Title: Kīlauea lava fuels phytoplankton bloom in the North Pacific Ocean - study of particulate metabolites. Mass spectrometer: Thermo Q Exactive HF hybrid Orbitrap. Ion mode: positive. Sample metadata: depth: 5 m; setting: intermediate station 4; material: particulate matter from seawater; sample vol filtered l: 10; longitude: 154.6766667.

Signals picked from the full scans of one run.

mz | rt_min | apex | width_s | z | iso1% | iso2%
564.6748 | 0.71 | 1.0e6 | 2 | - | - | -
408.7696 | 0.71 | 1.0e6 | 1 | - | - | -
404.8216 | 0.71 | 9.8e5 | 1 | - | - | -
556.7032 | 0.71 | 9.8e5 | 1 | - | - | -
140.0682 | 0.71 | 4.0e7 | 2 | 1 | 5 | -
156.0421 | 0.71 | 1.7e7 | 1 | - | - | -
236.0716 | 0.71 | 6.2e6 | 6 | 1 | 10 | -
226.9514 | 0.71 | 4.5e6 | 2 | - | - | -
158.9641 | 0.71 | 4.0e6 | 2 | - | - | -
184.0944 | 0.71 | 3.6e6 | 2 | - | - | -
137.0631 | 0.71 | 2.1e6 | 2 | - | - | -
157.0294 | 0.71 | 2.1e6 | 1 | - | - | -
204.9570 | 0.71 | 1.6e6 | 2 | - | - | -
247.1652 | 0.71 | 1.4e6 | 2 | - | - | -
158.0403 | 0.71 | 1.2e6 | 1 | - | - | -
277.0894 | 0.71 | 1.2e6 | 2 | - | - | -
468.8151 | 0.71 | 1.0e6 | 1 | - | - | -
440.7858 | 0.71 | 9.8e5 | 2 | - | - | -
284.9100 | 0.71 | 9.8e5 | 1 | - | - | -
104.1074 | 0.72 | 4.4e7 | 2 | 1 | 6 | -
154.0838 | 0.72 | 2.8e6 | 2 | - | - | -
135.0474 | 0.72 | 8.3e7 | 3 | 1 | 5 | 5
269.1251 | 0.72 | 4.0e6 | 2 | - | - | -
121.0684 | 0.72 | 2.8e6 | 2 | - | - | -
122.0715 | 0.72 | 1.4e6 | 1 | - | - | -
98.0581 | 0.73 | 5.8e6 | 2 | - | - | -
236.1492 | 0.73 | 1.1e6 | 3 | - | - | -
151.1441 | 0.74 | 7.6e6 | 1 | - | - | -
176.1281 | 0.74 | 3.4e6 | 3 | 1 | 8 | -
132.1020 | 0.74 | 2.6e7 | 3 | 1 | 7 | -
179.0736 | 0.74 | 1.7e7 | 3 | 1 | 7 | 4
162.1124 | 0.74 | 8.1e6 | 3 | 1 | 7 | -
125.9864 | 0.74 | 4.9e6 | 197 | - | - | -
165.0580 | 0.74 | 2.5e6 | 3 | - | - | -
117.0549 | 0.74 | 1.2e6 | 2 | - | - | -
145.0608 | 0.74 | 1.0e6 | 3 | - | - | -
118.0865 | 0.75 | 6.1e7 | 3 | 1 | 6 | -
126.1366 | 0.75 | 3.2e6 | 2 | - | - | -
143.0815 | 0.75 | 2.1e6 | 3 | - | - | -
211.0802 | 0.75 | 9.7e5 | 3 | - | - | -
130.0170 | 0.75 | 1.7e6 | 18 | - | - | -
143.9969 | 0.76 | 2.5e6 | 194 | - | - | -
134.0813 | 0.76 | 1.5e6 | 2 | - | - | -
347.1450 | 0.76 | 1.1e6 | 2 | - | - | -
254.9868 | 0.76 | 1.1e6 | 9 | 1 | 29 | 62
146.1175 | 0.76 | 2.6e7 | 2 | 1 | 7 | -
144.1019 | 0.76 | 1.0e7 | 5 | 1 | 7 | -
94.0456 | 0.76 | 7.0e6 | 10 | - | - | -
141.0509 | 0.76 | 5.8e6 | 12 | - | - | -
164.0669 | 0.76 | 4.2e6 | 11 | 1 | 12 | 14
245.1133 | 0.76 | 3.8e6 | 3 | 1 | 10 | -
95.0443 | 0.76 | 1.5e6 | 10 | - | - | -
95.0496 | 0.76 | 1.1e6 | 3 | - | - | -
123.0405 | 0.77 | 2.4e7 | 12 | 1 | 13 | 16
246.0973 | 0.77 | 3.2e6 | 1 | - | - | -
353.0557 | 0.77 | 2.6e6 | 2 | 1 | 10 | -
289.1394 | 0.77 | 1.2e6 | 4 | - | - | -
397.0197 | 0.77 | 1.1e6 | 2 | - | - | -
100.0248 | 0.77 | 4.3e6 | 18 | 1 | 14 | 18
375.0377 | 0.77 | 1.9e6 | 2 | - | - | -
268.0793 | 0.77 | 1.8e6 | 1 | - | - | -
90.5264 | 0.77 | 1.5e6 | 235 | - | - | -
118.1229 | 0.77 | 1.1e6 | 2 | - | - | -
160.0369 | 0.78 | 1.5e6 | 3 | - | - | -
151.0615 | 0.78 | 2.6e6 | 5 | - | - | -
152.0706 | 0.78 | 1.5e6 | 5 | - | - | -
169.0721 | 0.78 | 1.0e6 | 5 | - | - | -
244.9581 | 0.78 | 9.9e5 | 8 | - | - | -
155.0815 | 0.79 | 5.0e6 | 4 | 1 | 7 | -
158.1176 | 0.79 | 1.0e6 | 4 | - | - | -
138.0550 | 0.80 | 5.0e7 | 4 | 1 | 7 | -
222.8791 | 0.80 | 2.2e6 | 11 | - | - | -
280.8378 | 0.80 | 1.4e6 | 10 | - | - | -
95.0496 | 0.80 | 1.3e6 | 2 | - | - | -
141.0658 | 0.80 | 1.2e6 | 3 | - | - | -
164.9205 | 0.80 | 7.7e6 | 12 | - | - | -
157.0972 | 0.80 | 1.3e6 | 5 | - | - | -
329.1345 | 0.81 | 3.3e6 | 3 | 1 | 13 | -
201.1234 | 0.81 | 3.2e6 | 3 | 1 | 10 | -
95.0496 | 0.82 | 1.5e6 | 2 | - | - | -
124.0414 | 0.84 | 2.2e6 | 7 | - | - | -
212.1394 | 0.84 | 4.2e6 | 2 | 1 | 9 | -
170.1176 | 0.84 | 1.8e6 | 3 | 1 | 10 | -
268.0793 | 0.87 | 1.3e6 | 2 | 1 | 10 | -
246.0974 | 0.87 | 4.6e6 | 2 | 1 | 9 | -
153.0738 | 0.88 | 2.5e7 | 2 | 1 | 6 | -
171.0844 | 0.88 | 2.2e7 | 2 | 1 | 5 | -
160.1333 | 0.88 | 5.0e6 | 3 | 1 | 7 | -
142.9386 | 0.88 | 2.1e6 | 17 | - | - | -
95.0497 | 0.88 | 2.0e6 | 6 | - | - | -
154.0772 | 0.88 | 2.0e6 | 2 | - | - | -
172.0878 | 0.88 | 1.8e6 | 2 | - | - | -
112.0509 | 0.88 | 1.3e6 | 2 | - | - | -
193.0894 | 0.88 | 3.9e7 | 2 | 1 | 9 | 5
131.0704 | 0.88 | 8.7e6 | 2 | 1 | 6 | -
204.1232 | 0.88 | 4.3e6 | 2 | 1 | 9 | -
133.0991 | 0.88 | 3.9e6 | 2 | 1 | 6 | -
190.1439 | 0.88 | 1.7e6 | 2 | - | - | -
307.0835 | 0.88 | 1.0e6 | 2 | - | - | -
166.0864 | 0.89 | 5.5e6 | 2 | 1 | 9 | -
